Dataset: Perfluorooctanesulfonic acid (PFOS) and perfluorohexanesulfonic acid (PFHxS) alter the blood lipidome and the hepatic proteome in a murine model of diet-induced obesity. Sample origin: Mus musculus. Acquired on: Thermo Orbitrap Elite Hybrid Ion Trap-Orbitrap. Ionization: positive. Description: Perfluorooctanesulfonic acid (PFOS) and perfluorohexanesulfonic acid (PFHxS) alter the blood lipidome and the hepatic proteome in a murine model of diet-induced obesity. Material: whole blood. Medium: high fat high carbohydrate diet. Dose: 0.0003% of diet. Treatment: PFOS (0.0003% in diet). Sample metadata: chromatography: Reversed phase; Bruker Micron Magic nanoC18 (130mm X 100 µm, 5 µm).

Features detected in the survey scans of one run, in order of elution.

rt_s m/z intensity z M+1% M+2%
1983 688.938 2.5e3 2 84 -
1983 451.164 2.1e3 - - -
1983 736.432 9.9e2 - - -
1983 669.906 9.8e2 - - -
1985 711.453 1.8e3 - - -
1986 614.386 1.8e3 - - -
1986 513.231 1.0e3 - - -
1986 699.409 9.5e2 - - -
1988 427.230 1.2e3 - - -
1988 680.896 9.6e2 - - -
1990 724.953 1.8e3 2 51 -
1990 719.465 1.7e3 - - -
1990 653.928 1.3e3 - - -
1990 713.932 1.2e3 - - -
1990 609.400 1.0e3 - - -
1992 399.199 2.3e3 - - -
1992 702.940 2.1e3 - - -
1992 667.427 1.6e3 - - -
1992 656.405 1.4e3 - - -
1992 544.118 1.3e3 - - -
1993 644.912 2.3e3 2 67 -
1993 478.208 2.2e3 - - -
1993 746.966 1.6e3 - - -
1993 765.968 1.5e3 - - -
1993 385.183 1.5e3 - - -
1993 394.083 1.3e3 - - -
1993 776.992 1.1e3 2 98 -
1997 710.951 2.4e3 1 36 -
1997 754.978 1.5e3 - - -
1997 691.417 1.5e3 2 64 -
1997 592.373 1.3e3 - - -
1997 724.421 1.1e3 - - -
1997 414.079 1.1e3 - - -
1998 413.096 8.7e3 - - -
1998 358.071 3.4e3 - - -
1998 636.399 2.4e3 - - -
1998 732.965 2.0e3 - - -
1998 713.430 1.7e3 - - -
1998 669.403 1.5e3 2 69 -
1998 741.980 1.3e3 - - -
1998 636.369 1.3e3 - - -
2000 680.927 2.3e3 - - -
2000 721.942 2.1e3 - - -
2000 776.231 2.0e3 1 55 -
2000 689.943 1.3e3 - - -
2000 614.888 1.1e3 - - -
2000 455.313 1.0e3 - - -
2004 666.925 2.7e3 - - -
2004 675.438 1.7e3 - - -
2004 395.080 1.4e3 - - -
2004 625.377 1.3e3 - - -
2004 401.215 1.3e3 - - -
2007 449.149 3.3e3 - - -
2007 746.464 2.0e3 - - -
2007 697.953 1.6e3 - - -
2007 700.431 1.5e3 - - -
2007 423.199 1.5e3 - - -
2007 702.407 1.4e3 - - -
2007 647.390 1.3e3 - - -
2007 549.037 1.2e3 - - -
2007 377.157 1.2e3 - - -
2010 471.130 5.4e3 1 23 -
2010 383.204 2.9e3 - - -
2010 365.106 2.4e3 - - -
2010 407.204 2.0e3 - - -
2010 381.022 1.6e3 - - -
2010 658.381 1.5e3 - - -
2010 477.282 1.1e3 - - -
2010 384.080 1.1e3 - - -
2014 393.086 9.8e3 1 19 -
2014 722.444 1.8e3 - - -
2014 611.877 1.3e3 - - -
2014 768.477 1.3e3 - - -
2014 375.119 1.1e3 - - -
2017 375.214 7.7e3 - - -
2017 431.261 6.8e3 1 20 -
2017 359.240 3.8e3 - - -
2017 441.069 3.4e3 - - -
2017 379.172 2.6e3 - - -
2017 503.318 2.4e3 - - -
2017 421.220 1.7e3 - - -
2017 351.087 1.1e3 - - -
2017 387.235 1.1e3 - - -
2018 414.269 1.2e4 1 11 -
2018 399.021 1.2e4 1 23 -
2018 441.297 6.9e3 1 27 -
2018 430.888 6.7e3 - - -
2018 351.178 5.9e3 - - -
2018 377.230 5.1e3 1 21 -
2018 432.885 5.0e3 - - -
2018 373.220 4.1e3 - - -
2018 428.891 3.7e3 - - -
2018 357.203 3.1e3 - - -
2018 367.173 2.9e3 - - -
2018 434.882 2.2e3 - - -
2018 421.329 2.2e3 - - -
2018 469.328 2.0e3 - - -
2018 353.194 1.9e3 - - -
2018 395.204 1.8e3 - - -
2018 743.955 1.8e3 - - -
